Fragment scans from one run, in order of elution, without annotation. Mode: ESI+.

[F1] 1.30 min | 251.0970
+++, >33%: [234.9532]
++, 8-33%: [198.9211; 199.9284; 161.0856; 236.8700; 216.9270]
+, <8%: [186.9343; 235.9478; 174.9904; 187.0858]

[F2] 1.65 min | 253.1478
+++, >33%: [234.9517]
++, 8-33%: [198.9264; 216.9285; 180.9214; 174.9871; 235.9486]
+, <8%: [200.9224; 141.0274; 199.9286; 142.0842]

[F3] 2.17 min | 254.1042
+++, >33%: [234.9523]
++, 8-33%: [198.9303; 235.9536; 174.9908; 216.9466; 236.9435; 120.0813; 208.9276]
+, <8%: [103.0600; 199.9331]

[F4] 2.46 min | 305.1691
+++, >33%: [137.1108; 221.1598]
++, 8-33%: [163.1254; 110.0756; 264.2061; 266.1836; 263.9063; 100.0823; 188.0309; 203.1546]

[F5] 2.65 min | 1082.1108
+++, >33%: [144.0823; 161.1094]
++, 8-33%: [145.0858; 162.1183]
+, <8%: [928.1015; 838.1078; 245.1136; 720.2499; 132.0935; 342.1846]

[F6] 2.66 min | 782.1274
+++, >33%: [144.0835; 161.1091]
++, 8-33%: [145.0862; 622.0162; 168.0643; 274.1538]
+, <8%: [627.0950; 138.0629; 401.6501; 142.0284]

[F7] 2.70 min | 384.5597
+++, >33%: [136.0646]
++, 8-33%: [110.0757; 257.0048; 379.0426; 156.0790; 220.9885; 170.0674; 136.9365; 269.1027; 210.0764]

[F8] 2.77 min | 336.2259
+++, >33%: [206.1185; 107.0540]
++, 8-33%: [237.0849; 207.1247; 149.0629]
+, <8%: [114.0955; 171.1543; 100.0802; 188.0792; 108.0574]

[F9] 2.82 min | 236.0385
+++, >33%: [162.0570]
++, 8-33%: [202.0182; 164.0728; 163.0626; 146.0642; 210.0412; 220.0293; 228.0530; 116.0495; 144.0493]

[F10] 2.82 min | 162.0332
+++, >33%: [116.0525; 144.0454; 134.0623]
++, 8-33%: [89.0426; 117.0572; 146.0606; 133.0550]
+, <8%: [107.0531; 91.0588; 145.0547]

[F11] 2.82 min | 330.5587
+++, >33%: [162.0567; 282.0272]
++, 8-33%: [208.0600; 300.0380; 246.0070; 238.0376; 264.0166; 163.0595; 256.0479; 254.0354]

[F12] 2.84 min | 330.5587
+++, >33%: [162.0570; 282.0271]
++, 8-33%: [256.0483; 300.0370; 264.0175; 208.0615; 163.0597; 246.0074; 238.0390]
+, <8%: [210.0468]

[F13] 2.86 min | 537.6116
+++, >33%: [208.0605; 453.0573; 162.0568; 190.0506]
++, 8-33%: [471.0684; 454.0615; 282.0276; 209.0644]
+, <8%: [472.0727; 163.0610]

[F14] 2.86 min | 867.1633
+++, >33%: [453.0582; 471.0685]
++, 8-33%: [454.0614; 208.0605]
+, <8%: [472.0710; 455.0630; 473.0752; 698.0651; 282.0288; 660.1119]

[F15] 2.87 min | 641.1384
+++, >33%: [208.0607; 453.0583]
++, 8-33%: [471.0681; 190.0507; 162.0563; 230.0423; 454.0609; 209.0643]
+, <8%: [472.0725; 331.0614]

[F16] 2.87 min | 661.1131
+++, >33%: [453.0583; 282.0270; 471.0697]
++, 8-33%: [454.0617; 208.0611; 300.0366; 190.0508; 264.0153; 283.0317; 472.0733]

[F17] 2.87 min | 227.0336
+++, >33%: [162.0555]
++, 8-33%: [134.0629; 210.0408; 144.0451; 220.0289; 202.0173]
+, <8%: [192.0353; 116.0541; 163.0590; 200.0032]

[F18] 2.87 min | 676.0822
+++, >33%: [469.0315]
++, 8-33%: [208.0600; 470.0333; 423.0233; 162.0570; 425.0413; 451.0247; 399.0602; 424.0290; 397.0504]

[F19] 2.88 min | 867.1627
+++, >33%: [453.0582; 471.0681]
++, 8-33%: [454.0618; 208.0611]
+, <8%: [472.0732; 455.0624; 473.0764; 698.0582; 190.0517; 282.0305]

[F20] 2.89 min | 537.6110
+++, >33%: [208.0613; 453.0577; 162.0570; 190.0504]
++, 8-33%: [471.0713; 282.0250; 454.0611; 191.0536; 163.0621]
+, <8%: [472.0705]

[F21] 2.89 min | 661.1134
+++, >33%: [453.0572; 282.0276]
++, 8-33%: [471.0677; 454.0606; 162.0564; 208.0616; 300.0401; 246.0090; 190.0487; 472.0738]

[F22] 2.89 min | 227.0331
+++, >33%: [162.0577]
++, 8-33%: [134.0633; 210.0442; 144.0475; 202.0191; 116.0518; 174.0233; 192.0349; 208.0268]
+, <8%: [163.0599]

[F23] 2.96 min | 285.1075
+++, >33%: [134.0991]
++, 8-33%: [162.0592; 234.9475; 254.0213; 119.0534; 107.0545; 135.1025; 228.0526; 106.0689; 222.0850]

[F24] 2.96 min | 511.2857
+++, >33%: [511.2921]
++, 8-33%: [437.2061; 112.1149; 129.1402; 494.2589; 366.1321; 439.2195; 219.0777; 263.1088; 155.1249]

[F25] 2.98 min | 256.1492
+++, >33%: [238.1798; 220.1682]
++, 8-33%: [239.1846; 225.0551; 221.1731]
+, <8%: [198.1514; 122.0994; 108.0837; 96.0853; 251.0720]

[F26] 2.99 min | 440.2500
+++, >33%: [352.1534; 369.1809; 253.0879; 246.1099; 440.2561]
++, 8-33%: [423.2287; 107.0530; 147.0475; 204.1252; 424.2311]

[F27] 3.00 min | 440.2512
+++, >33%: [352.1546; 423.2280; 369.1806; 246.1115; 440.2521; 353.1530]
++, 8-33%: [253.0855; 370.1823; 107.0523; 112.1150]

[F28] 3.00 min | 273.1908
+++, >33%: [168.1408; 100.0801; 160.1082; 214.1434]
++, 8-33%: [101.0643; 112.0780; 86.1008; 167.1571; 132.0831; 131.0891]

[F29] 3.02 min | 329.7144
+++, >33%: [132.0475; 175.1202; 86.1013; 120.0844; 244.1062; 271.1766; 240.1338]
++, 8-33%: [158.0952; 185.1674; 288.2008]

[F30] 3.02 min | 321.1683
+++, >33%: [223.1077; 147.1165; 136.0774; 130.0893]
++, 8-33%: [104.0583; 277.1295; 84.0868; 178.0858; 231.0818; 129.1051]

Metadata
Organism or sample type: Mus musculus
Instrument: maXis 4G
Treatment: phenylalanocholic, leucocholic and tyrosocholic acid gavage
Extract: methanol-water (7:3)
Material: feces
Time: time point 1
Study: Bile acids gavage experiment
Accession: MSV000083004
